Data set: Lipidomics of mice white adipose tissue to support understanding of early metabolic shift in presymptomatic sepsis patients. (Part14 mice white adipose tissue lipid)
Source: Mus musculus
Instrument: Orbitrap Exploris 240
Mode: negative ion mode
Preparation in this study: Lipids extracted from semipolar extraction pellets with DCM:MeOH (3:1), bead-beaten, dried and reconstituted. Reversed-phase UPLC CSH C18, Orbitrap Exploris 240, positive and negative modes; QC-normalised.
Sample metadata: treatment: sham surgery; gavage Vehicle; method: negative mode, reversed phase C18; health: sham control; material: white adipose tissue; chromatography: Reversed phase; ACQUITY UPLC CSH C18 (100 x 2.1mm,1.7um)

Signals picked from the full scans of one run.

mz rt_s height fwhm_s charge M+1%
812.034 173 3.4e5 6 1 54
733.024 173 3.1e5 7 - -
768.054 173 1.8e5 7 - -
771.992 174 1.0e6 6 - -
757.025 174 4.9e5 7 1 75
769.128 174 4.1e5 6 - -
741.012 174 3.3e5 7 - -
697.127 174 3.3e5 6 1 71
752.081 174 2.9e5 8 - -
232.764 174 2.4e5 13 - -
227.493 174 2.4e5 5 - -
234.761 174 1.8e5 14 - -
769.995 175 8.9e5 7 1 57
794.030 175 8.8e5 8 - -
1314.198 175 7.8e5 6 1 59
203.074 175 5.0e5 5 - -
699.125 175 4.2e5 6 1 45
775.105 175 3.9e5 7 1 59
1270.228 175 3.1e5 5 - -
761.032 175 2.1e5 6 - -
1306.206 175 1.9e5 4 - -
755.036 175 1.7e5 5 - -
772.066 175 1.6e5 6 - -
203.087 175 1.2e6 5 - -
298.047 175 1.2e6 4 - -
241.057 175 1.1e6 5 - -
224.027 175 7.8e5 5 - -
299.044 175 6.5e5 5 - -
636.151 175 5.4e5 4 1 55
804.058 175 5.2e5 7 1 69
1271.231 175 4.8e5 5 - -
680.158 175 4.6e5 5 - -
709.078 175 4.2e5 5 1 69
758.074 175 4.2e5 7 1 37
741.135 175 3.3e5 6 - -
716.156 175 2.8e5 4 - -
201.071 175 2.4e5 6 - -
778.027 175 2.3e5 5 - -
502.859 175 2.1e5 42 - -
570.846 175 1.9e5 12 - -
285.065 175 1.9e5 6 - -
634.154 175 1.7e5 5 - -
255.770 175 1.7e5 6 - -
357.086 175 1.6e5 6 - -
635.150 176 6.7e5 5 - -
225.025 176 5.9e5 4 - -
822.064 176 4.4e5 6 1 51
793.110 176 4.1e5 6 1 48
317.072 176 3.7e5 5 - -
672.149 176 3.6e5 5 1 55
433.102 176 3.3e5 4 - -
739.082 176 3.2e5 5 - -
699.049 176 2.8e5 5 1 50
434.872 176 2.5e5 19 - -
359.084 176 2.4e5 4 - -
767.153 176 2.3e5 6 - -
814.033 176 2.1e5 7 - -
315.058 176 2.1e5 5 - -
691.135 176 2.0e5 5 - -
1333.209 176 1.9e5 3 - -
638.835 176 1.9e5 6 - -
743.133 176 1.6e5 6 - -
773.990 177 6.8e5 7 1 50
772.993 177 6.0e5 6 - -
770.129 177 2.7e5 7 1 58
689.138 177 1.9e5 4 - -
1307.205 177 1.8e5 6 - -
723.145 177 1.6e5 5 - -
740.012 177 7.7e5 7 - -
796.028 177 6.2e5 8 1 64
795.031 177 5.4e5 7 - -
732.023 177 4.7e5 7 - -
753.082 177 3.5e5 6 - -
1316.201 177 3.0e5 5 - -
779.028 177 1.7e5 6 - -
742.051 178 6.2e5 8 1 69
777.104 178 2.1e5 6 - -
767.053 179 2.1e5 8 - -
992.420 179 1.7e5 3 - -
518.143 180 9.3e5 3 1 27
954.281 180 3.4e5 3 1 85
522.136 180 2.9e5 3 - -
964.310 180 2.8e5 2 1 82
655.068 180 2.3e5 6 - -
935.357 180 2.3e5 3 1 78
656.069 180 1.7e5 5 - -
745.117 180 5.6e5 6 1 70
445.275 180 5.4e5 3 1 24
486.159 180 4.8e5 4 1 24
570.210 180 3.4e5 4 1 26
480.170 180 3.1e5 4 1 21
505.172 180 2.3e5 4 - -
457.297 180 1.7e5 5 - -
473.270 181 1.2e6 4 1 32
723.595 181 3.7e5 2 1 53
505.051 181 3.7e5 5 1 46
393.278 181 3.1e5 3 - -
490.199 181 1.8e5 4 - -
421.226 182 7.4e5 5 1 24
594.395 182 6.0e5 3 1 45
374.132 182 5.5e5 4 1 20
215.868 182 3.4e5 7 - -
467.190 182 3.3e5 5 1 18
255.233 182 3.0e5 5 1 23
239.949 182 2.9e5 6 - -
217.866 182 2.7e5 7 - -
277.184 182 2.6e5 5 1 14
677.424 182 2.3e5 3 1 36
291.200 182 2.0e5 5 1 19
791.124 182 1.8e5 4 1 80
576.119 182 1.8e5 5 - -
309.174 182 1.6e5 5 - -
426.103 182 1.2e6 4 1 19
355.158 182 8.0e5 4 1 29
420.068 182 6.8e5 5 1 17
476.086 182 4.4e5 5 1 21
440.155 182 4.0e5 4 1 25
417.207 182 3.8e5 5 1 23
436.132 182 3.5e5 4 1 22
446.161 182 3.4e5 4 1 24
229.921 182 3.1e5 6 - -
221.889 182 3.0e5 5 - -
221.842 182 2.8e5 9 - -
225.897 182 2.8e5 7 - -
219.892 182 2.8e5 5 - -
636.338 182 2.2e5 3 - -
627.442 182 2.2e5 3 - -
231.918 182 2.0e5 6 - -
610.390 182 2.0e5 4 1 49
656.396 182 1.8e5 3 1 35
431.032 182 1.7e5 5 1 29
712.372 182 1.6e5 5 1 34
389.212 182 1.6e5 5 - -
546.356 183 3.8e5 5 1 36
720.481 183 1.6e5 5 1 35
384.161 184 3.6e5 7 1 23
445.297 184 3.7e5 5 1 21
205.840 184 2.3e5 9 - -
725.122 185 6.4e5 3 1 61
744.047 185 6.1e5 3 1 63
219.845 185 4.1e5 9 - -
471.313 185 2.3e5 4 1 41
207.837 185 2.1e5 9 - -
558.356 186 6.1e5 6 1 35
210.950 186 3.3e5 11 - -
493.242 186 2.5e5 4 1 22
544.140 186 1.7e5 3 - -
229.874 186 1.7e5 8 - -
522.136 186 6.8e5 3 - -
486.159 186 4.3e5 3 - -
480.171 186 3.2e5 3 - -
745.118 187 8.0e5 4 - -
746.118 187 6.3e5 3 1 68
655.068 187 5.4e5 3 1 46
633.488 188 5.0e5 3 1 45
700.168 188 3.9e5 7 - -
669.464 188 3.1e5 3 1 52
679.494 188 2.2e5 3 1 53
810.579 188 1.6e5 4 - -
570.211 188 6.9e5 7 1 23
772.454 188 4.6e5 3 1 54
807.576 188 2.9e5 5 - -
781.558 188 2.8e5 4 1 56
248.900 188 2.4e5 7 - -
508.281 188 1.6e5 3 - -
762.425 188 1.6e5 3 1 69
265.148 189 8.7e5 5 1 15
277.184 189 7.2e5 5 1 18
242.943 189 6.6e5 22 - -
403.306 189 6.0e5 4 1 21
632.181 189 5.6e5 6 1 36
293.179 189 5.2e5 5 1 17
309.174 189 4.5e5 5 1 14
843.489 189 4.1e5 3 1 43
1470.181 189 3.8e5 4 1 89
305.216 189 3.6e5 5 1 30
717.105 189 3.4e5 6 1 66
523.252 189 3.4e5 5 1 29
310.931 189 3.3e5 15 - -
639.556 189 3.2e5 3 1 49
840.488 189 3.2e5 4 - -
841.488 189 3.2e5 4 1 69
1081.904 189 2.9e5 4 1 73
609.151 189 2.8e5 5 1 35
790.586 189 2.6e5 4 - -
739.566 189 2.5e5 5 1 68
337.205 189 2.4e5 5 - -
738.473 189 2.3e5 5 1 41
780.520 189 2.3e5 3 - -
541.165 189 2.3e5 3 - -
541.257 189 2.2e5 6 1 40
936.419 189 2.0e5 5 1 58
768.156 189 2.0e5 6 - -
868.431 189 2.0e5 5 1 63
837.490 189 1.9e5 3 - -
839.487 189 1.7e5 3 - -
310.871 189 1.6e5 5 - -
397.226 189 1.6e5 5 - -
808.572 190 1.1e6 5 1 51
457.226 190 6.9e5 4 1 40
